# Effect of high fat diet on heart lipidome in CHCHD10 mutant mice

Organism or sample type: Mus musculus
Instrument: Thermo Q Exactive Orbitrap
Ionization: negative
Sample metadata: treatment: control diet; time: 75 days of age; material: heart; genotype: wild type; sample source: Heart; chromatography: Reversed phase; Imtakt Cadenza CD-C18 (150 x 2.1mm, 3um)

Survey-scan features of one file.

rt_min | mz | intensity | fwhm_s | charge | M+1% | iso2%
8.48 | 590.2620 | 5.8e4 | 10 | - | - | -
8.50 | 685.2704 | 6.2e4 | 11 | 1 | 28 | -
8.54 | 490.3311 | 2.3e5 | 11 | 1 | 30 | 6
8.58 | 329.2492 | 1.5e5 | 10 | 1 | 21 | -
8.58 | 713.1320 | 5.8e4 | 10 | 1 | 45 | 28
8.60 | 485.0696 | 6.4e4 | 12 | 1 | 27 | -
8.60 | 776.1276 | 5.9e4 | 6 | 1 | 42 | 29
8.60 | 562.3137 | 5.8e4 | 12 | 1 | 31 | -
8.62 | 494.3262 | 4.3e5 | 11 | 1 | 27 | 5
8.71 | 466.3318 | 1.4e5 | 10 | 1 | 25 | -
8.73 | 293.1763 | 3.2e5 | 16 | 1 | 21 | -
8.73 | 379.1583 | 1.9e5 | 11 | 1 | 20 | -
8.73 | 427.1641 | 1.2e5 | 11 | 1 | 23 | 28
8.73 | 242.1766 | 1.1e5 | 11 | 1 | 13 | -
8.73 | 440.0752 | 1.0e5 | 8 | 1 | 19 | -
8.73 | 236.1057 | 9.5e4 | 15 | 1 | 18 | -
8.73 | 455.1134 | 9.3e4 | 11 | - | - | -
8.73 | 473.2834 | 8.3e4 | 13 | - | - | -
8.73 | 454.1142 | 8.3e4 | 11 | - | - | -
8.73 | 642.3970 | 8.2e4 | 10 | 1 | 55 | -
8.75 | 339.2002 | 5.4e5 | 10 | 1 | 22 | 5
8.75 | 297.1533 | 2.9e5 | 10 | 1 | 16 | 7
8.75 | 231.9319 | 2.5e5 | 11 | - | - | -
8.75 | 466.1670 | 2.5e5 | 8 | 1 | 30 | 9
8.75 | 363.2104 | 1.7e5 | 7 | - | - | -
8.75 | 481.3333 | 1.5e5 | 13 | 1 | 38 | -
8.75 | 457.1139 | 1.4e5 | 11 | 1 | 23 | 37
8.75 | 265.1483 | 1.3e5 | 10 | 1 | 15 | -
8.75 | 364.2116 | 1.2e5 | 10 | 1 | 19 | -
8.75 | 534.1547 | 1.1e5 | 12 | 1 | 33 | -
8.75 | 235.9264 | 8.5e4 | 13 | - | - | -
8.75 | 470.1615 | 7.9e4 | 8 | 1 | 23 | -
8.75 | 634.8823 | 7.8e4 | 11 | 1 | 43 | -
8.75 | 439.1919 | 7.1e4 | 11 | 1 | 19 | -
8.75 | 650.9507 | 6.9e4 | 16 | 1 | 60 | 37
8.75 | 242.9438 | 6.6e4 | 56 | - | - | -
8.75 | 221.1550 | 6.5e4 | 15 | - | - | -
8.75 | 623.4446 | 6.2e4 | 7 | 1 | 41 | -
8.75 | 441.1184 | 5.7e4 | 8 | - | - | -
8.75 | 393.1725 | 5.5e4 | 12 | - | - | -
8.79 | 551.3300 | 4.5e5 | 8 | 1 | 31 | 39
8.79 | 561.3588 | 2.3e5 | 8 | 1 | 34 | -
8.79 | 515.3530 | 1.8e5 | 8 | 1 | 33 | -
8.79 | 398.1326 | 1.2e5 | 11 | - | - | -
8.79 | 995.1943 | 7.7e4 | 6 | 1 | 33 | -
8.79 | 442.0721 | 7.0e4 | 11 | - | - | -
8.79 | 451.1154 | 7.0e4 | 11 | - | - | -
8.79 | 456.1149 | 6.1e4 | 11 | - | - | -
8.81 | 299.2595 | 1.6e5 | 11 | 1 | 20 | -
8.81 | 897.4918 | 9.3e4 | 10 | 1 | 48 | 13
8.89 | 993.4896 | 2.4e5 | 10 | 1 | 49 | 16
8.89 | 1061.4774 | 6.2e4 | 12 | 1 | 56 | -
8.91 | 825.1094 | 3.0e5 | 10 | 1 | 47 | 28
8.91 | 797.1141 | 8.4e4 | 9 | 1 | 62 | 91
8.93 | 587.3746 | 5.7e5 | 9 | 1 | 33 | 5
8.93 | 541.3689 | 3.8e5 | 9 | 1 | 34 | 5
8.93 | 579.3418 | 3.2e5 | 7 | 1 | 33 | 6
8.93 | 842.0993 | 2.1e5 | 9 | 1 | 49 | 28
8.95 | 655.3621 | 1.5e5 | 10 | 1 | 31 | 5
8.95 | 277.1229 | 5.5e4 | 16 | - | - | -
8.97 | 701.3524 | 8.1e4 | 10 | 1 | 51 | 14
8.99 | 325.2754 | 1.2e5 | 10 | 1 | 22 | -
9.03 | 399.3235 | 5.5e4 | 10 | 1 | 20 | -
9.09 | 897.4923 | 1.8e5 | 11 | 1 | 49 | 16
9.13 | 596.3944 | 2.1e5 | 10 | 1 | 34 | 7
9.18 | 945.4893 | 4.1e5 | 11 | 1 | 53 | -
9.18 | 1013.4769 | 9.9e4 | 11 | 1 | 57 | 19
9.18 | 1030.4657 | 5.8e4 | 11 | 1 | 54 | 29
9.24 | 947.5044 | 1.3e5 | 12 | 1 | 57 | 19
9.24 | 603.3613 | 1.1e5 | 9 | - | - | -
9.24 | 613.3897 | 8.4e4 | 10 | 1 | 43 | -
9.26 | 630.3803 | 3.3e5 | 10 | 1 | 37 | 7
9.26 | 549.2667 | 6.3e4 | 10 | - | - | -
9.26 | 563.2825 | 6.2e4 | 10 | 1 | 28 | -
9.26 | 585.2646 | 6.1e4 | 10 | 1 | 49 | -
9.26 | 595.2631 | 5.9e4 | 10 | 1 | 43 | -
9.28 | 550.2829 | 6.4e5 | 10 | 1 | 28 | 5
9.28 | 533.2924 | 5.9e5 | 10 | 1 | 33 | 5
9.28 | 601.2802 | 1.9e5 | 10 | 1 | 34 | 7
9.28 | 523.2635 | 9.0e4 | 10 | 1 | 33 | 47
9.28 | 305.2490 | 8.7e4 | 11 | 1 | 27 | -
9.28 | 669.2679 | 6.9e4 | 10 | 1 | 35 | -
9.28 | 618.2718 | 6.0e4 | 9 | 1 | 33 | -
9.38 | 897.4919 | 2.0e5 | 11 | 1 | 50 | 16
9.42 | 478.3309 | 5.5e4 | 10 | 1 | 28 | -
9.46 | 1013.4770 | 2.4e5 | 10 | 1 | 49 | 19
9.46 | 1030.4664 | 1.5e5 | 11 | 1 | 49 | 16
9.46 | 1043.4664 | 9.2e4 | 10 | 1 | 52 | -
9.46 | 1065.4497 | 6.4e4 | 11 | 1 | 56 | -
9.48 | 961.4633 | 1.1e5 | 11 | 1 | 58 | 26
9.48 | 1007.4595 | 6.7e4 | 11 | - | - | -
9.51 | 1081.4655 | 7.7e4 | 11 | 1 | 53 | 18
9.55 | 508.3415 | 1.5e5 | 10 | 1 | 28 | -
9.57 | 736.5209 | 2.5e5 | 10 | 1 | 42 | 13
9.65 | 949.5235 | 2.3e5 | 14 | 1 | 55 | 19
9.65 | 971.5055 | 5.8e4 | 12 | - | - | -
9.73 | 677.3980 | 2.8e5 | 12 | 1 | 36 | 8
9.75 | 651.3823 | 2.5e5 | 12 | 1 | 44 | 9
9.75 | 1029.4508 | 6.1e4 | 12 | - | - | -
9.77 | 467.3204 | 3.1e5 | 10 | 1 | 31 | 2
9.77 | 1013.4765 | 3.0e5 | 10 | 1 | 49 | 14
9.77 | 1030.4663 | 1.7e5 | 12 | 1 | 58 | 26
9.77 | 961.4627 | 1.6e5 | 10 | 1 | 51 | 23
9.77 | 305.2489 | 1.4e5 | 11 | 1 | 21 | -
9.77 | 1043.4657 | 1.2e5 | 11 | 1 | 49 | 15
9.77 | 1081.4652 | 1.1e5 | 11 | 1 | 50 | 16
9.77 | 1007.4594 | 8.7e4 | 11 | 1 | 57 | 21
9.77 | 1065.4490 | 7.8e4 | 12 | 1 | 53 | -
9.77 | 976.4187 | 7.2e4 | 11 | 1 | 55 | 22
9.77 | 1075.4474 | 6.6e4 | 11 | 1 | 59 | 27
9.77 | 1098.4512 | 6.2e4 | 12 | 1 | 37 | -
9.80 | 973.5229 | 1.4e5 | 26 | - | - | -
9.80 | 1003.4477 | 6.6e4 | 11 | 1 | 48 | 51
9.84 | 479.3206 | 1.6e5 | 10 | 1 | 29 | 10
9.86 | 331.2647 | 2.0e5 | 9 | 1 | 25 | -
9.92 | 974.5268 | 8.4e4 | 24 | 1 | 35 | 10
9.96 | 949.5237 | 3.5e5 | 11 | 1 | 51 | 17
9.96 | 971.5058 | 9.0e4 | 11 | 1 | 54 | -
10.07 | 866.5576 | 1.4e5 | 25 | 1 | 55 | 15
10.13 | 355.1590 | 1.9e5 | 10 | 1 | 14 | -
10.13 | 630.3809 | 1.1e5 | 10 | 1 | 35 | -
10.13 | 374.1329 | 7.3e4 | 11 | 1 | 24 | 28
10.15 | 603.3619 | 5.5e4 | 9 | - | - | -
10.17 | 442.1673 | 8.5e4 | 10 | 1 | 35 | -
10.17 | 510.1547 | 7.8e4 | 9 | 1 | 27 | -
10.17 | 433.1139 | 7.0e4 | 10 | 1 | 19 | 42
10.17 | 339.2103 | 6.1e4 | 9 | - | - | -
10.19 | 255.2335 | 1.6e5 | 12 | 1 | 18 | -
10.31 | 423.3277 | 8.1e4 | 26 | - | - | -
10.33 | 231.9320 | 1.9e5 | 25 | - | - | -
10.33 | 442.0908 | 1.1e5 | 10 | 1 | 16 | 84
10.33 | 650.9509 | 6.1e4 | 27 | 1 | 63 | 37
10.33 | 441.2076 | 5.8e4 | 12 | 1 | 27 | -
10.33 | 248.9609 | 5.7e4 | 33 | - | - | -
10.35 | 325.1848 | 5.9e5 | 21 | 1 | 19 | 5
10.35 | 311.1692 | 5.9e5 | 21 | 1 | 18 | 6
10.35 | 339.2004 | 3.9e5 | 22 | 1 | 22 | 5
10.35 | 297.1534 | 2.2e5 | 22 | 1 | 17 | 8
10.35 | 468.1828 | 1.9e5 | 11 | 1 | 35 | 8
10.35 | 459.1295 | 1.6e5 | 11 | 1 | 20 | 35
10.35 | 366.2268 | 1.3e5 | 10 | 1 | 23 | -
10.35 | 265.1484 | 1.2e5 | 12 | 1 | 16 | -
10.35 | 365.2257 | 1.2e5 | 11 | - | - | -
10.35 | 456.1301 | 1.1e5 | 12 | - | - | -
10.35 | 457.1289 | 1.1e5 | 12 | - | - | -
10.35 | 429.1797 | 9.9e4 | 12 | 1 | 23 | 35
10.35 | 236.1058 | 8.0e4 | 27 | 1 | 14 | -
10.35 | 472.1772 | 5.5e4 | 10 | 1 | 28 | -
10.37 | 281.2490 | 6.4e5 | 12 | 1 | 20 | 2
10.37 | 381.1745 | 3.2e5 | 9 | 1 | 20 | 4
10.37 | 293.1764 | 2.9e5 | 27 | 1 | 18 | -
10.37 | 400.1482 | 1.3e5 | 13 | 1 | 28 | 37
10.37 | 536.1704 | 9.6e4 | 13 | 1 | 39 | -
10.37 | 634.8826 | 8.9e4 | 21 | 1 | 47 | 39
10.37 | 453.1311 | 8.8e4 | 12 | 1 | 19 | 62
10.37 | 662.4234 | 8.1e4 | 7 | 1 | 42 | -
10.37 | 458.1306 | 8.0e4 | 11 | - | - | -
10.37 | 646.4283 | 7.5e4 | 9 | 1 | 57 | -
10.37 | 473.2835 | 7.3e4 | 25 | - | - | -
10.37 | 221.1550 | 6.7e4 | 25 | - | - | -
10.41 | 518.3623 | 1.2e5 | 10 | 1 | 35 | -
10.43 | 560.3344 | 1.4e5 | 10 | 1 | 29 | -
10.43 | 628.3218 | 5.9e4 | 11 | 1 | 29 | -
10.45 | 925.5235 | 5.6e5 | 14 | - | - | -
10.48 | 927.5301 | 9.5e4 | 12 | 1 | 22 | -
10.48 | 948.5088 | 7.0e4 | 14 | - | - | -
10.56 | 842.5574 | 7.3e4 | 12 | 1 | 48 | -
10.62 | 865.5049 | 5.4e5 | 10 | 1 | 57 | 17
10.62 | 971.5081 | 3.1e5 | 11 | 1 | 56 | 18
10.62 | 993.4906 | 7.7e4 | 11 | 1 | 55 | 15
10.62 | 933.4927 | 6.5e4 | 9 | 1 | 50 | 19
10.62 | 778.5048 | 5.8e4 | 12 | 1 | 59 | -
10.77 | 804.5207 | 8.7e4 | 26 | 1 | 48 | -
10.83 | 947.5053 | 2.0e5 | 12 | 1 | 51 | -
10.85 | 606.3807 | 4.7e5 | 10 | - | - | -
10.85 | 605.3775 | 4.3e5 | 10 | - | - | -
10.85 | 615.4061 | 2.6e5 | 10 | 1 | 38 | 7
10.85 | 569.4004 | 1.6e5 | 10 | 1 | 36 | -
10.85 | 607.3765 | 1.5e5 | 11 | 1 | 52 | 8
10.85 | 579.3616 | 1.1e5 | 10 | 1 | 33 | 28
10.85 | 683.3938 | 9.3e4 | 9 | 1 | 35 | -
10.85 | 589.3905 | 6.2e4 | 10 | 1 | 39 | -
10.93 | 590.4474 | 6.3e4 | 11 | - | - | -
11.01 | 897.4923 | 7.7e4 | 13 | 1 | 49 | -
11.08 | 841.5049 | 3.1e5 | 10 | 1 | 53 | 14
11.08 | 911.4632 | 1.0e5 | 13 | 2 | 93 | -
11.14 | 951.5396 | 8.9e4 | 18 | 1 | 49 | 15
11.20 | 605.4074 | 2.7e5 | 11 | 1 | 35 | 9
11.20 | 926.5271 | 1.2e5 | 15 | - | - | -
11.20 | 624.4262 | 5.9e4 | 13 | 1 | 30 | -
11.24 | 590.4475 | 1.1e5 | 10 | 1 | 38 | -
11.24 | 658.4121 | 6.8e4 | 11 | 1 | 38 | -
11.39 | 885.4921 | 8.0e4 | 11 | 1 | 50 | -
11.41 | 817.5044 | 6.4e5 | 11 | 1 | 55 | 15
11.43 | 945.4895 | 5.0e5 | 12 | 1 | 52 | -
11.43 | 1013.4773 | 1.3e5 | 11 | 1 | 59 | 20
11.43 | 1030.4671 | 9.5e4 | 11 | 1 | 52 | 22
11.43 | 961.4638 | 6.1e4 | 12 | 1 | 49 | 23
11.47 | 762.5094 | 7.2e4 | 12 | 1 | 46 | -
11.58 | 602.4475 | 1.3e5 | 14 | 1 | 38 | -
11.70 | 560.4366 | 8.7e4 | 11 | 1 | 36 | -
11.81 | 899.5317 | 1.3e5 | 12 | 1 | 45 | 18
11.85 | 927.5391 | 6.6e4 | 20 | - | - | -
11.89 | 793.5045 | 2.6e5 | 11 | 1 | 49 | 15
11.91 | 854.4997 | 6.6e5 | 12 | 1 | 55 | 17
11.91 | 867.5203 | 3.4e5 | 11 | 1 | 58 | 17
11.91 | 876.4816 | 1.2e5 | 11 | 1 | 44 | 27
11.95 | 843.5206 | 8.2e4 | 11 | 1 | 55 | 21
11.97 | 949.5235 | 1.8e5 | 12 | 1 | 56 | 16
11.97 | 672.4510 | 7.9e4 | 12 | 1 | 60 | 11
12.06 | 894.5893 | 9.9e4 | 12 | 1 | 49 | 17
12.10 | 880.5162 | 1.3e5 | 14 | 1 | 58 | 20
12.16 | 905.5213 | 1.1e5 | 15 | 1 | 56 | 18
12.24 | 769.5045 | 4.0e5 | 11 | 1 | 44 | 14
12.31 | 616.4630 | 6.4e4 | 15 | 1 | 41 | -
12.39 | 843.5203 | 1.1e5 | 13 | 1 | 51 | 19
12.45 | 574.4522 | 2.6e5 | 11 | 1 | 38 | 7
12.47 | 626.5128 | 5.9e4 | 12 | 1 | 39 | -
12.49 | 852.4816 | 1.6e5 | 13 | 1 | 44 | -
12.51 | 920.4696 | 7.6e4 | 13 | 1 | 43 | 20
12.51 | 915.4800 | 6.6e4 | 13 | 1 | 53 | 17
12.57 | 869.5357 | 1.1e5 | 12 | 1 | 50 | 18
12.57 | 940.5338 | 8.9e4 | 26 | 1 | 51 | 14
12.59 | 872.5467 | 5.4e5 | 28 | 1 | 53 | 17
12.63 | 473.2832 | 5.6e4 | 15 | 1 | 30 | -
12.65 | 870.5887 | 7.1e4 | 12 | 1 | 54 | -
12.65 | 470.1984 | 6.8e4 | 12 | 1 | 41 | -
12.65 | 538.1859 | 5.7e4 | 13 | 1 | 39 | -
12.67 | 856.5145 | 1.4e5 | 20 | - | - | -
12.67 | 634.8824 | 6.0e4 | 15 | - | - | -
12.67 | 236.1057 | 5.8e4 | 23 | - | - | -
12.69 | 283.2646 | 1.4e5 | 15 | 1 | 23 | -
12.69 | 949.5082 | 1.4e5 | 11 | 1 | 49 | 17
12.69 | 461.1452 | 6.5e4 | 10 | 1 | 27 | 47
12.69 | 459.1445 | 5.7e4 | 10 | - | - | -
12.71 | 618.4782 | 6.4e5 | 12 | 1 | 42 | 8
12.71 | 817.5043 | 4.5e5 | 12 | 1 | 52 | -
12.71 | 383.1902 | 8.3e4 | 10 | 1 | 20 | -
12.73 | 806.5358 | 1.5e5 | 12 | 1 | 47 | 14
12.73 | 885.4922 | 6.0e4 | 11 | 1 | 53 | -
12.79 | 574.4519 | 4.5e5 | 11 | 1 | 36 | 5
12.79 | 1370.7819 | 3.5e5 | 13 | 1 | 74 | 34
12.83 | 795.5199 | 9.6e4 | 12 | 1 | 49 | 16
12.94 | 806.4997 | 2.0e5 | 15 | 1 | 45 | 15
13.00 | 990.5497 | 2.4e5 | 12 | 1 | 65 | 25
13.00 | 939.5524 | 1.5e5 | 12 | 1 | 54 | -
13.00 | 1058.5376 | 8.9e4 | 12 | 1 | 57 | 21
13.00 | 1007.5387 | 7.6e4 | 11 | 1 | 43 | 17
13.02 | 887.5076 | 1.3e5 | 12 | 1 | 60 | -
13.02 | 912.5339 | 6.3e4 | 12 | 1 | 71 | 49
13.02 | 904.4979 | 5.8e4 | 11 | 1 | 61 | -
13.06 | 857.5201 | 3.6e5 | 12 | 1 | 48 | 14
13.06 | 717.4726 | 1.1e5 | 10 | 1 | 32 | 12
13.10 | 925.5234 | 4.4e5 | 16 | 1 | 48 | 18
13.12 | 947.5051 | 1.1e5 | 15 | 1 | 48 | -
13.14 | 1167.7029 | 1.7e5 | 12 | 1 | 61 | 24
13.18 | 848.5465 | 6.8e5 | 14 | 1 | 54 | 16
13.18 | 660.4278 | 1.7e5 | 12 | 1 | 41 | 10
13.18 | 574.4520 | 1.0e5 | 11 | - | - | -
13.20 | 916.5342 | 1.2e5 | 12 | 1 | 51 | 17
13.20 | 865.5371 | 7.3e4 | 14 | 1 | 48 | -
13.22 | 907.5386 | 7.8e4 | 12 | 1 | 52 | 17
13.24 | 634.4120 | 1.7e5 | 12 | 1 | 34 | -
13.24 | 607.3930 | 6.1e4 | 10 | 1 | 46 | 31
13.24 | 604.4628 | 5.9e4 | 11 | 1 | 32 | -
13.26 | 1151.7083 | 3.2e5 | 12 | 1 | 69 | 24
13.26 | 743.4887 | 1.7e5 | 20 | 1 | 44 | -
13.26 | 1219.6949 | 5.8e4 | 11 | 1 | 62 | 30
13.30 | 869.5298 | 7.0e4 | 15 | 1 | 48 | 23
13.32 | 852.4819 | 1.2e5 | 12 | 1 | 48 | -
13.32 | 793.5043 | 1.1e5 | 14 | 1 | 52 | -
13.34 | 869.4721 | 5.6e4 | 11 | 1 | 65 | 14
13.36 | 782.5359 | 8.1e4 | 12 | 1 | 48 | -
13.38 | 874.5618 | 6.0e4 | 13 | 1 | 58 | -
13.40 | 856.5152 | 1.1e5 | 15 | - | - | -
13.47 | 839.5203 | 2.0e5 | 13 | - | - | -
13.47 | 618.4781 | 7.7e4 | 13 | 1 | 36 | -
13.47 | 907.5042 | 6.8e4 | 17 | 1 | 66 | -
13.49 | 890.5181 | 3.2e5 | 12 | 1 | 56 | -
13.49 | 958.5055 | 1.2e5 | 13 | 1 | 49 | -
13.49 | 812.5030 | 8.2e4 | 12 | 1 | 45 | 42
13.53 | 974.5201 | 7.5e4 | 23 | - | - | -
13.57 | 795.5193 | 4.8e5 | 12 | 1 | 50 | 18
13.57 | 1177.7227 | 1.0e5 | 13 | 1 | 75 | 28
13.59 | 915.5517 | 2.5e5 | 13 | - | - | -
13.59 | 1474.8284 | 9.9e4 | 12 | 1 | 76 | 36
13.59 | 652.4569 | 9.4e4 | 13 | 1 | 44 | -
13.59 | 904.5117 | 8.8e4 | 17 | 1 | 51 | -
13.61 | 824.5437 | 5.9e5 | 15 | 1 | 41 | 14
13.61 | 966.5487 | 4.4e5 | 12 | 1 | 54 | -
13.61 | 1034.5361 | 1.4e5 | 12 | 1 | 61 | 18
13.61 | 888.5331 | 1.3e5 | 12 | 1 | 55 | -
13.61 | 892.5308 | 9.8e4 | 17 | 1 | 49 | 18
13.61 | 1028.5171 | 6.5e4 | 9 | 1 | 50 | 29
13.61 | 956.5201 | 6.4e4 | 10 | 1 | 44 | -
13.61 | 1051.5244 | 6.1e4 | 12 | - | - | -
13.61 | 841.5324 | 5.6e4 | 16 | - | - | -
13.63 | 983.5374 | 9.4e4 | 13 | - | - | -
13.65 | 1000.5357 | 9.2e4 | 18 | - | - | -
13.68 | 984.5195 | 2.4e5 | 24 | 1 | 51 | 21
13.68 | 900.5161 | 7.2e4 | 24 | - | - | -
13.70 | 916.5323 | 6.9e5 | 23 | 1 | 54 | 18
13.70 | 901.5438 | 2.4e5 | 12 | 1 | 55 | 19
13.70 | 1011.4789 | 6.5e4 | 13 | - | - | -
13.72 | 837.4901 | 2.6e5 | 13 | 1 | 27 | -
13.72 | 966.4955 | 1.6e5 | 13 | 1 | 60 | 43
13.72 | 745.5038 | 9.5e4 | 27 | 1 | 48 | 19
13.72 | 978.5021 | 8.2e4 | 24 | 1 | 63 | 28
13.72 | 1085.4803 | 6.2e4 | 15 | 1 | 77 | 43
13.72 | 1046.4907 | 6.0e4 | 25 | - | - | -
13.74 | 949.5066 | 4.2e5 | 13 | 1 | 64 | 24
13.74 | 854.4812 | 1.1e5 | 12 | 1 | 47 | -
13.74 | 905.4779 | 7.9e4 | 12 | - | - | -
13.74 | 1034.4799 | 6.1e4 | 13 | 1 | 93 | -
13.76 | 1017.4936 | 1.6e5 | 13 | 1 | 60 | -
13.76 | 788.5240 | 1.1e5 | 17 | 1 | 40 | -
13.76 | 902.4967 | 9.1e4 | 11 | 1 | 68 | -
13.76 | 821.5354 | 7.5e4 | 26 | - | - | -
13.76 | 939.4787 | 5.8e4 | 14 | 1 | 68 | -
13.78 | 924.5769 | 2.2e5 | 13 | 1 | 66 | 21
13.80 | 719.5352 | 5.5e5 | 12 | 1 | 44 | 11
13.80 | 736.5254 | 7.3e4 | 12 | 1 | 37 | -
13.82 | 722.4986 | 1.3e5 | 14 | 1 | 40 | 12
13.82 | 787.5238 | 1.0e5 | 12 | - | - | -
13.84 | 1052.5107 | 7.1e4 | 25 | - | - | -
13.86 | 743.4899 | 9.3e4 | 14 | 1 | 50 | -
13.86 | 992.5129 | 6.0e4 | 11 | 1 | 48 | -
13.88 | 838.5203 | 1.5e5 | 23 | - | - | -
13.88 | 906.5078 | 7.3e4 | 24 | - | - | -
13.88 | 1001.5078 | 6.5e4 | 23 | - | - | -
13.90 | 975.5251 | 1.5e5 | 14 | - | - | -
13.92 | 840.5145 | 1.1e5 | 27 | - | - | -
13.94 | 810.5082 | 6.5e4 | 12 | 1 | 62 | 19
13.98 | 856.4969 | 6.9e4 | 10 | - | - | -
14.00 | 589.4703 | 2.2e5 | 15 | 1 | 19 | -
14.00 | 760.4932 | 1.9e5 | 13 | 1 | 46 | -
14.02 | 896.4690 | 7.0e4 | 8 | 1 | 68 | -
14.02 | 891.4793 | 6.7e4 | 8 | 1 | 37 | -
14.04 | 828.4810 | 2.0e5 | 9 | 1 | 48 | 16
14.04 | 748.5131 | 1.1e5 | 15 | 1 | 46 | 15
14.06 | 588.4669 | 6.0e5 | 15 | - | - | -
14.08 | 976.5276 | 1.2e5 | 8 | 1 | 37 | -
14.08 | 1095.5116 | 8.0e4 | 6 | - | - | -
14.08 | 1140.4936 | 7.2e4 | 14 | 1 | 83 | -
14.08 | 1002.5072 | 6.9e4 | 7 | - | - | -
14.08 | 1146.5129 | 6.4e4 | 5 | - | - | -
14.08 | 1017.4922 | 6.3e4 | 7 | - | - | -
14.08 | 762.5412 | 6.2e4 | 7 | - | - | -
14.08 | 1089.4915 | 6.2e4 | 6 | - | - | -
14.08 | 1065.9963 | 5.5e4 | 15 | 2 | 99 | -
14.10 | 959.5357 | 6.1e5 | 21 | 1 | 54 | 17
14.10 | 932.5203 | 3.0e5 | 21 | 1 | 66 | 52
14.10 | 1027.5250 | 2.3e5 | 7 | 1 | 54 | -
14.10 | 1072.5042 | 2.1e5 | 21 | 1 | 56 | -
14.10 | 1078.5236 | 2.1e5 | 6 | 1 | 85 | -
14.10 | 989.5404 | 1.1e5 | 20 | 1 | 59 | -
14.10 | 1062.5042 | 1.1e5 | 9 | 1 | 49 | -
14.10 | 1129.4798 | 5.7e4 | 5 | 1 | 62 | -
14.12 | 958.5221 | 4.3e5 | 19 | - | - | -
14.12 | 893.5568 | 4.1e5 | 17 | 1 | 30 | -
14.12 | 1026.5069 | 1.5e5 | 20 | - | - | -
14.12 | 994.5202 | 1.4e5 | 16 | 1 | 45 | -
14.12 | 813.5387 | 1.4e5 | 13 | - | - | -
14.12 | 1006.5245 | 1.1e5 | 16 | - | - | -
14.12 | 1090.4793 | 1.0e5 | 7 | - | - | -
14.12 | 868.5349 | 9.9e4 | 16 | - | - | -
14.12 | 928.5375 | 8.4e4 | 14 | - | - | -
14.12 | 1019.4933 | 7.4e4 | 15 | - | - | -
14.12 | 782.5347 | 7.0e4 | 10 | - | - | -
14.12 | 877.2150 | 6.3e4 | 12 | - | - | -
14.14 | 293.1758 | 3.6e5 | 37 | - | - | -
14.14 | 1022.4892 | 2.0e5 | 19 | 1 | 59 | 57
14.14 | 945.5566 | 1.8e5 | 19 | - | - | -
14.14 | 236.1049 | 9.9e4 | 14 | - | - | -
14.14 | 1020.4943 | 9.5e4 | 13 | - | - | -
14.14 | 221.1541 | 8.8e4 | 9 | - | - | -
14.14 | 786.5058 | 8.5e4 | 13 | - | - | -
14.14 | 1065.4863 | 7.6e4 | 10 | 1 | 72 | -
14.18 | 874.6498 | 5.0e5 | 13 | 1 | 65 | -
14.18 | 926.5315 | 4.6e5 | 13 | 1 | 59 | -
14.18 | 874.6310 | 3.8e5 | 13 | 1 | 35 | -
14.18 | 1005.5225 | 2.9e5 | 19 | - | - | -
14.18 | 918.5867 | 1.0e5 | 10 | - | - | -
14.18 | 218.5198 | 8.5e4 | 12 | - | - | -
14.20 | 814.5368 | 6.5e5 | 13 | 1 | 45 | 21
14.20 | 1015.6396 | 1.1e5 | 15 | - | - | -
14.22 | 218.6425 | 2.7e5 | 15 | - | - | -
14.22 | 988.5386 | 1.7e5 | 17 | - | - | -
14.22 | 873.8724 | 1.1e5 | 13 | 1 | 29 | -
14.22 | 218.8934 | 1.1e5 | 15 | - | - | -
14.22 | 875.2297 | 9.1e4 | 13 | - | - | -
14.23 | 1004.5187 | 4.7e5 | 19 | - | - | -
14.23 | 1061.4944 | 1.4e5 | 13 | - | - | -
14.23 | 820.5185 | 1.1e5 | 9 | - | - | -
14.23 | 749.5449 | 1.0e5 | 9 | 1 | 72 | -
14.23 | 294.1791 | 8.3e4 | 10 | - | - | -
14.23 | 650.9484 | 7.9e4 | 9 | - | - | -
14.23 | 218.7680 | 6.2e4 | 17 | - | - | -
14.25 | 819.5167 | 1.3e5 | 14 | - | - | -
14.25 | 1090.4789 | 8.7e4 | 12 | - | - | -
